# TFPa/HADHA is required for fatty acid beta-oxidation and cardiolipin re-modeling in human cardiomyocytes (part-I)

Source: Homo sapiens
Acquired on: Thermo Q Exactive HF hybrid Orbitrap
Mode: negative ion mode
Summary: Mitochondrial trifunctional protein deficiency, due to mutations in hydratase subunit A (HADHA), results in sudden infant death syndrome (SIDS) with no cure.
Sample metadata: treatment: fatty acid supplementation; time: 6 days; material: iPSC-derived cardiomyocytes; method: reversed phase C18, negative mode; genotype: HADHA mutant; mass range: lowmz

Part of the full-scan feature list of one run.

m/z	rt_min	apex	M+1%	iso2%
220.8837	4.03	3.7e5	-	-
493.3593	4.03	3.2e5	34	-
592.4351	4.03	2.8e5	33	-
302.0885	4.03	2.5e5	-	-
220.8905	4.03	2.0e5	-	-
221.1346	4.03	1.8e5	-	-
122.9683	4.03	1.4e5	-	-
759.5189	4.03	1.4e5	-	-
898.4634	4.03	1.3e5	-	-
1047.5407	4.03	1.2e5	-	-
884.4385	4.03	1.2e5	-	-
383.1745	4.03	1.2e5	-	-
272.0961	4.04	1.2e5	-	-
445.3691	4.06	1.9e5	-	-
719.5361	4.06	1.5e5	-	-
215.8955	4.06	1.3e5	-	-
733.5512	4.06	4.8e5	49	-
241.0562	4.07	9.9e5	-	-
212.0165	4.07	7.7e5	-	-
166.0395	4.07	5.3e5	-	-
149.0085	4.07	4.8e5	-	-
820.1880	4.07	3.5e5	72	41
314.0779	4.07	3.3e5	-	-
224.0271	4.07	3.3e5	-	-
225.0249	4.07	2.7e5	-	-
114.9350	4.07	2.5e5	-	-
315.0751	4.07	2.3e5	-	-
297.0468	4.07	1.9e5	-	-
225.0617	4.07	1.7e5	-	-
808.5144	4.08	4.7e5	51	19
793.1690	4.08	3.0e5	75	99
122.0347	4.08	2.3e5	-	-
214.0804	4.08	5.5e5	15	-
215.0093	4.08	1.2e5	-	-
758.4988	4.09	3.3e5	39	-
941.5389	4.09	2.8e5	59	-
847.5504	4.09	2.2e5	-	-
212.9279	4.09	1.7e5	-	-
760.5119	4.09	1.4e5	-	-
769.5037	4.10	4.4e5	46	-
211.2273	4.10	1.8e5	-	-
721.5023	4.10	1.5e5	-	-
212.9257	4.11	1.6e5	-	-
116.9273	4.11	6.6e5	-	-
719.4880	4.11	2.3e5	-	-
212.1275	4.12	5.1e5	-	-
743.1405	4.12	2.7e5	66	60
112.9844	4.12	2.3e5	-	-
220.0197	4.12	1.3e5	-	-
675.3907	4.12	1.2e5	-	-
671.1002	4.13	1.7e5	56	-
745.5510	4.14	3.6e5	51	-
784.5145	4.14	3.2e5	45	-
481.3307	4.14	2.2e5	-	-
795.5194	4.14	2.2e5	52	-
461.3641	4.16	2.2e5	-	-
829.5236	4.16	2.1e5	-	-
521.3851	4.16	1.7e5	-	-
451.3095	4.16	1.4e5	-	-
253.2170	4.16	1.3e5	-	-
139.0059	4.17	4.3e5	-	-
736.5148	4.17	3.7e5	63	12
393.2844	4.17	2.9e5	-	-
657.2031	4.17	2.9e5	-	-
114.9350	4.17	2.4e5	-	-
116.0242	4.17	2.2e5	-	-
339.3267	4.17	1.8e5	-	-
722.4993	4.17	1.7e5	59	-
311.2954	4.17	1.5e5	-	-
379.2789	4.17	1.5e5	-	-
559.3082	4.17	1.4e5	-	-
848.5521	4.17	1.3e5	-	-
383.1745	4.17	1.3e5	-	-
258.2518	4.17	1.3e5	-	-
267.2329	4.17	1.2e5	-	-
367.2439	4.18	9.2e5	25	42
212.1331	4.18	6.9e5	-	-
433.3354	4.18	6.6e5	36	-
930.3526	4.18	6.4e5	48	21
394.2630	4.18	6.0e5	20	-
331.2674	4.18	5.2e5	23	-
501.3800	4.18	5.0e5	37	-
199.1697	4.18	3.8e5	-	-
188.9709	4.18	2.2e5	-	-
141.0521	4.18	2.1e5	-	-
414.1686	4.18	1.9e5	-	-
103.0430	4.18	1.7e5	-	-
127.0364	4.18	1.7e5	-	-
445.3537	4.18	1.5e5	-	-
397.1782	4.18	1.5e5	-	-
411.1943	4.18	1.4e5	-	-
672.4160	4.18	1.4e5	-	-
586.3272	4.18	1.4e5	-	-
270.9748	4.18	1.3e5	-	-
166.0320	4.18	1.3e5	-	-
112.9844	4.18	3.3e5	-	-
393.2950	4.18	2.8e5	-	-
119.9458	4.18	2.5e5	-	-
304.2455	4.18	1.7e5	-	-
420.3228	4.18	1.5e5	-	-
